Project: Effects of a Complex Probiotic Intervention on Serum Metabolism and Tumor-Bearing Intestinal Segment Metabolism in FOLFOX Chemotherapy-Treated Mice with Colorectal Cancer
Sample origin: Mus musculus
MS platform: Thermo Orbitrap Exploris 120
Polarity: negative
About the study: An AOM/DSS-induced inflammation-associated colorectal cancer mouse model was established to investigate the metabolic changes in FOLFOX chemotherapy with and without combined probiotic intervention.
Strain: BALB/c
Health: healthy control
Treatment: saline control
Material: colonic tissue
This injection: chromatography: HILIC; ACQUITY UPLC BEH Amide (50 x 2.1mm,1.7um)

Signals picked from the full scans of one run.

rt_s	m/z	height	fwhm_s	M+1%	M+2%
184	709.755	2.8e5	5	-	-
184	659.774	2.6e5	6	-	-
184	824.720	2.6e5	7	46	77
184	147.946	2.3e5	7	-	-
184	657.787	2.2e5	6	-	-
184	858.709	1.8e5	7	-	-
184	744.776	1.5e5	7	-	-
185	644.798	3.3e5	11	-	-
185	726.744	3.2e5	9	32	-
185	646.798	1.8e5	11	-	-
185	609.793	1.5e5	8	-	-
185	155.020	9.5e5	7	-	-
185	660.764	2.5e5	5	-	-
185	630.767	1.7e5	6	-	-
185	679.742	1.6e5	5	-	-
185	629.762	1.4e5	5	-	-
186	158.970	7.4e5	12	-	-
186	102.056	4.6e5	4	-	-
186	628.767	4.2e5	7	-	-
186	159.077	3.4e5	3	-	-
186	160.949	2.0e5	7	-	-
186	730.709	2.0e5	5	57	-
186	610.783	1.6e5	5	-	-
186	830.669	1.5e5	5	46	-
186	828.684	1.5e5	5	-	-
186	680.735	1.5e5	5	54	-
187	546.822	5.4e5	8	14	47
187	492.834	5.1e5	8	-	-
187	590.810	5.0e5	7	-	-
187	394.858	4.8e5	9	-	-
187	154.036	3.9e5	17	-	-
187	728.728	2.4e5	6	-	-
187	494.833	2.3e5	8	-	-
187	112.985	2.3e5	11	-	-
187	189.087	2.1e5	3	-	-
187	210.017	2.0e5	6	-	-
187	630.747	1.9e5	6	-	-
187	729.720	1.6e5	6	-	-
187	116.959	1.4e5	7	-	-
187	790.732	1.4e5	7	-	-
187	692.764	1.3e5	7	-	-
187	448.845	1.1e6	8	8	37
187	114.980	4.8e5	13	-	-
187	336.059	2.6e5	2	-	-
187	592.811	2.0e5	8	43	-
187	233.077	2.0e5	9	-	-
187	759.730	1.3e5	3	-	-
188	334.837	1.4e6	9	6	30
188	252.892	1.1e6	9	-	-
188	432.814	8.7e5	7	7	36
188	530.790	5.2e5	7	12	38
188	103.003	3.8e5	12	-	-
188	296.882	3.1e5	11	-	-
188	135.029	3.1e5	10	-	-
188	292.827	1.7e5	8	-	-
188	396.856	1.5e5	9	-	-
188	631.742	1.4e5	7	-	-
188	434.793	1.4e5	7	-	-
188	532.768	1.4e5	7	46	-
188	494.813	1.4e5	7	-	-
189	236.860	1.3e6	10	3	23
189	123.902	3.5e5	14	-	-
189	254.890	2.5e5	10	-	-
189	591.807	2.5e5	10	-	-
189	201.112	1.4e5	3	-	-
189	171.066	8.8e5	3	-	-
189	493.830	2.7e5	10	-	-
189	572.858	2.5e5	11	13	-
189	670.835	1.6e5	16	-	-
190	167.020	1.1e6	3	-	-
190	175.072	4.3e5	3	-	-
190	181.014	2.1e5	12	-	-
190	161.944	2.0e5	11	-	-
190	451.819	1.6e5	10	-	-
191	227.067	7.7e5	7	10	-
191	292.060	4.0e5	6	-	-
191	211.001	3.4e5	3	-	-
191	353.843	2.7e5	10	-	-
191	117.954	1.8e5	11	-	-
191	474.882	3.5e5	10	11	27
191	395.853	3.0e5	10	-	-
191	156.005	1.7e5	14	-	-
191	125.900	1.6e5	12	-	-
191	350.108	1.6e5	5	-	-
191	142.025	1.5e5	13	-	-
192	301.165	1.7e6	3	-	-
192	242.043	1.1e6	3	-	-
192	376.065	9.8e5	3	-	-
192	414.021	3.6e5	2	-	-
192	490.913	1.8e5	9	-	-
192	297.876	1.5e5	10	-	-
192	314.038	1.4e5	3	-	-
193	205.082	9.8e5	3	-	-
193	214.011	4.0e5	5	-	-
193	165.040	1.9e5	7	-	-
193	135.023	1.5e5	3	-	-
194	515.101	6.7e5	3	23	-
194	334.894	3.8e5	8	-	-
194	416.840	1.5e5	8	-	-
194	162.939	1.1e6	7	-	-
194	376.905	5.0e5	8	10	24
194	314.027	2.5e5	6	-	-
194	182.031	2.3e5	14	-	-
194	432.871	2.3e5	8	-	-
194	163.024	2.1e5	6	-	-
194	392.936	1.9e5	8	-	-
194	185.093	1.6e5	3	-	-
194	220.886	1.3e5	6	-	-
195	136.964	1.5e6	3	-	-
195	278.928	6.0e5	8	-	-
195	231.941	5.6e5	3	-	-
195	135.980	2.5e5	3	-	-
195	236.918	2.5e5	8	-	-
195	313.944	2.3e5	3	-	-
195	318.863	2.2e5	8	-	-
195	215.967	1.8e5	3	-	-
195	379.879	1.5e5	6	-	-
195	478.982	1.4e5	6	-	-
196	172.025	1.9e6	3	-	-
196	128.035	8.3e5	3	-	-
196	199.035	6.9e5	3	-	-
196	294.028	1.6e5	3	-	-
196	246.012	1.3e5	3	-	-
196	145.061	1.7e6	3	5	-
196	321.082	1.0e6	3	-	-
196	269.017	3.9e5	3	-	-
196	230.038	2.3e5	2	-	-
196	316.043	1.8e5	3	-	-
196	360.931	1.7e5	4	-	-
196	238.011	1.6e5	3	-	-
196	209.045	1.5e5	10	-	-
196	133.014	1.5e5	14	-	-
197	331.054	1.7e6	3	-	-
197	130.050	1.4e6	3	-	-
197	254.014	1.2e6	3	-	-
197	175.072	6.0e5	5	-	-
197	305.044	5.3e5	7	-	-
197	272.017	5.2e5	3	-	-
197	262.954	5.1e5	3	-	-
197	306.039	5.0e5	3	-	-
197	344.957	4.2e5	2	-	-
197	312.010	3.7e5	3	-	-
197	165.019	3.6e5	9	-	-
197	378.103	3.2e5	3	-	-
197	236.004	3.2e5	7	-	-
197	135.970	2.4e5	8	-	-
197	255.109	1.9e5	5	-	-
197	220.944	1.8e5	2	-	-
197	253.030	1.4e5	3	-	-
197	278.985	1.4e5	2	-	-
198	426.960	3.5e5	3	-	-
198	360.988	3.2e5	23	-	-
198	442.991	3.0e5	5	-	-
198	173.017	1.7e6	3	-	-
198	604.017	1.0e6	3	-	-
198	374.040	8.6e5	2	-	-
198	456.043	8.5e5	3	-	-
198	522.015	8.1e5	2	-	-
198	409.047	6.3e5	3	-	-
198	538.046	5.7e5	3	-	-
198	199.069	4.7e5	3	-	-
198	292.038	3.1e5	3	-	-
198	329.986	2.4e5	15	-	-
198	524.993	2.1e5	15	-	-
199	498.053	1.9e6	3	-	-
199	586.972	1.7e6	10	-	-
199	252.045	1.6e6	3	-	-
199	327.045	1.3e6	3	-	-
199	668.975	1.3e6	5	-	-
199	545.970	1.2e6	11	-	-
199	709.977	1.1e6	3	-	-
199	639.953	1.0e6	11	-	-
199	721.956	9.1e5	6	-	-
199	580.056	8.8e5	3	-	-
199	686.020	8.7e5	3	-	-
199	733.937	7.1e5	3	-	-
199	662.059	6.0e5	3	-	-
199	884.953	5.5e5	7	64	-
199	868.922	5.3e5	11	41	-
199	791.979	5.0e5	3	-	-
199	774.939	4.9e5	5	-	-
199	802.951	4.9e5	12	-	-
199	856.940	4.4e5	3	-	-
199	950.925	4.3e5	5	-	-
199	815.941	4.1e5	3	-	-
199	512.984	4.1e5	6	-	-
199	485.001	3.9e5	5	-	-
199	822.978	3.9e5	5	-	-
199	782.954	3.7e5	4	-	-
199	320.996	3.4e5	5	-	-
199	648.471	3.2e5	5	-	-
199	740.973	3.1e5	9	-	-
199	897.945	3.0e5	3	-	-
199	751.479	3.0e5	5	-	-
199	827.921	2.8e5	9	-	-
199	607.469	2.6e5	9	-	-
199	118.050	2.6e5	3	-	-
199	363.250	2.3e5	7	-	-
199	673.026	2.0e5	4	-	-
200	627.973	1.7e6	4	-	-
200	820.999	1.7e6	3	25	-
200	762.958	1.6e6	9	14	-
200	591.022	1.5e6	6	16	-
200	615.991	1.4e6	5	11	-
200	844.960	1.2e6	5	-	-
200	696.987	1.1e6	11	56	-
200	926.963	1.0e6	3	-	-
200	903.003	9.7e5	3	25	-
200	647.970	8.8e5	5	-	-
200	778.990	8.7e5	5	31	-
200	750.978	7.7e5	3	-	-
200	291.006	7.3e5	3	-	-
200	594.987	7.3e5	6	-	-
200	373.009	6.8e5	3	-	-
200	803.958	6.4e5	4	45	-
200	402.998	6.3e5	5	-	-
200	757.480	6.2e5	3	-	-
200	745.500	6.2e5	3	-	-
200	688.971	6.1e5	3	-	-
200	533.988	6.0e5	11	-	-
200	553.986	5.9e5	11	-	-
200	668.021	5.4e5	4	-	-
200	985.005	5.1e5	3	-	-
200	1008.968	5.1e5	3	-	-
200	171.027	5.1e5	5	-	-
200	628.475	4.9e5	5	-	-
200	635.989	4.9e5	3	-	-
200	389.999	4.6e5	3	-	-
200	786.500	4.5e5	2	-	-
200	669.476	4.5e5	4	-	-
200	657.495	4.3e5	3	-	-
200	575.493	4.3e5	5	-	-
200	553.009	4.0e5	4	-	-
200	209.003	4.0e5	3	-	-
200	455.012	3.8e5	3	-	-
200	860.991	3.8e5	5	-	-
200	616.494	3.6e5	5	44	-
200	710.477	3.5e5	4	-	-
200	966.957	3.3e5	5	-	-
200	722.459	3.2e5	6	-	-
200	155.032	2.9e5	5	-	-
200	82.004	2.7e5	5	-	-
200	337.235	2.7e5	6	-	-
200	763.460	2.6e5	5	83	-
200	385.235	2.5e5	5	-	-
200	73.000	2.4e5	4	-	-
200	116.972	2.4e5	7	-	-
200	698.497	2.3e5	5	-	-
200	753.935	2.1e5	7	-	-
200	566.468	2.0e5	13	-	-
200	1032.927	2.0e5	6	-	-
200	361.234	1.6e5	5	-	-
200	857.445	1.6e5	5	-	-
200	398.051	1.7e6	3	-	-
200	316.049	1.7e6	3	-	-
200	271.101	1.4e6	2	-	-
200	562.057	1.4e6	3	-	-
200	704.081	1.3e6	3	-	-
200	810.044	1.3e6	3	-	-
200	234.046	1.3e6	3	-	-
200	564.036	1.2e6	3	-	-
200	179.037	1.1e6	3	-	-
200	119.016	1.1e6	3	-	-
200	447.117	9.4e5	3	-	-
200	892.048	9.2e5	3	-	-
200	152.044	8.5e5	3	-	-
200	704.498	8.4e5	3	-	-
200	446.061	7.6e5	3	-	-
200	482.034	7.1e5	3	-	-
200	364.058	7.1e5	3	-	-
200	663.497	6.9e5	3	40	-
200	580.504	6.8e5	3	-	-
200	622.496	6.4e5	3	-	-
200	233.085	6.3e5	3	-	-
200	282.056	5.9e5	2	-	-
200	621.506	5.5e5	3	-	-
200	644.060	5.3e5	2	-	-
200	716.479	5.3e5	3	-	-
200	750.024	5.2e5	3	-	-
200	592.485	4.7e5	4	-	-
200	798.481	4.7e5	3	-	-
200	675.477	4.6e5	3	-	-
200	633.487	4.2e5	3	-	-
200	586.018	3.9e5	3	-	-
200	651.517	3.9e5	2	-	-
200	998.013	3.8e5	4	-	-
200	715.490	3.8e5	3	-	-
200	246.108	3.3e5	3	-	-
200	692.517	3.2e5	3	-	-
200	832.027	2.9e5	3	-	-
200	166.983	2.8e5	5	-	-
200	810.463	2.7e5	3	-	-
200	159.029	2.6e5	5	-	-
200	686.468	2.5e5	4	-	-
200	670.001	2.2e5	3	-	-
200	138.987	2.2e5	4	-	-
200	894.028	2.2e5	3	-	-
200	315.059	1.7e5	7	-	-
201	155.001	1.1e6	5	-	-
201	299.016	1.1e6	5	-	-
201	281.107	9.6e5	7	-	-
201	299.027	6.8e5	7	-	-
201	87.008	6.8e5	5	-	-
201	152.995	5.7e5	3	-	-
201	297.048	5.4e5	2	-	-
201	752.005	5.2e5	3	-	-
201	634.476	5.0e5	4	-	-
201	196.993	4.3e5	3	-	-
201	122.022	4.3e5	13	-	-
201	281.017	4.1e5	3	-	-
201	304.043	3.9e5	3	-	-
201	190.035	3.8e5	5	-	-
201	313.043	3.7e5	3	-	-
201	400.031	3.6e5	4	-	-
201	581.493	3.5e5	4	-	-
201	528.064	3.3e5	3	-	-
201	551.484	2.7e5	3	-	-
201	728.461	2.3e5	3	-	-
201	274.039	2.2e5	3	-	-
201	313.030	2.2e5	3	-	-
201	504.016	1.8e5	3	-	-
201	687.460	1.8e5	5	-	-
201	646.457	1.7e5	5	-	-
202	285.048	1.6e6	3	-	-
202	172.957	1.4e6	3	-	-
202	199.000	1.4e6	3	-	-
202	154.947	9.4e5	3	-	-
202	191.019	9.3e5	3	-	-
202	606.968	9.2e5	11	-	-
202	241.011	8.0e5	3	-	-
202	284.016	7.9e5	6	-	-
202	155.020	7.7e5	3	-	-
202	272.016	7.1e5	3	-	-
202	208.985	6.6e5	3	-	-
202	235.996	5.3e5	4	-	-
202	587.473	5.2e5	10	-	-
202	173.008	5.1e5	2	-	-
202	162.980	4.9e5	4	-	-
202	411.989	4.3e5	13	-	-
202	165.040	3.8e5	2	-	-
202	217.011	3.2e5	2	-	-
202	94.980	3.1e5	6	-	-
202	658.971	3.1e5	14	-	-
202	182.031	2.8e5	2	-	-
202	163.024	2.1e5	2	-	-
202	232.978	2.0e5	4	-	-
202	158.043	1.5e5	4	-	-
202	563.465	1.5e5	3	-	-
202	463.968	1.4e5	11	-	-
202	191.066	9.2e5	2	-	-
202	504.969	7.8e5	12	-	-
202	659.948	4.5e5	11	-	-
202	700.953	3.9e5	9	-	-
202	692.935	3.8e5	9	-	-
202	116.928	3.2e5	12	-	-
202	745.917	3.2e5	11	-	-
202	722.949	2.2e5	9	-	-
202	505.470	1.6e5	12	-	-
202	734.929	1.4e5	7	-	-
203	598.952	1.5e6	11	-	-
203	651.934	5.2e5	9	-	-
203	786.919	5.1e5	10	-	-
203	640.455	3.0e5	11	-	-
203	131.034	2.1e5	3	-	-
203	769.880	1.3e5	7	-	-
204	220.118	1.2e6	3	-	-
204	131.046	6.2e5	3	-	-
204	347.032	4.0e5	2	-	-
204	146.082	3.7e5	3	-	-
204	142.995	3.7e5	11	-	-
204	368.975	1.1e6	11	-	-
204	316.042	1.1e6	5	7	-
204	129.019	7.2e5	6	-	-
204	286.972	6.3e5	11	-	-
204	85.029	2.5e5	3	-	-
204	810.880	2.2e5	7	-	-
204	693.436	2.2e5	7	-	-
204	253.022	2.0e5	6	-	-
204	100.985	1.6e5	11	-	-
204	517.451	1.4e5	7	-	-
205	532.981	1.6e6	15	-	-
205	450.978	1.6e6	15	12	-
205	565.966	7.9e5	12	8	-
205	557.951	6.7e5	9	15	-
205	704.916	6.4e5	9	18	-
205	524.965	5.7e5	13	-	-
205	622.913	5.6e5	9	-	-
205	610.933	5.2e5	9	-	-
205	434.947	5.0e5	11	-	-
205	618.948	4.8e5	13	-	-
205	204.970	4.0e5	12	-	-
205	720.949	3.9e5	13	-	-
205	671.931	3.1e5	9	-	-
205	630.929	3.0e5	8	-	-
205	483.964	3.0e5	12	-	-
205	352.944	2.8e5	9	-	-
205	675.895	2.5e5	7	-	-
205	599.454	2.4e5	11	84	-
205	728.877	2.4e5	7	-	-
205	540.911	2.3e5	8	-	-
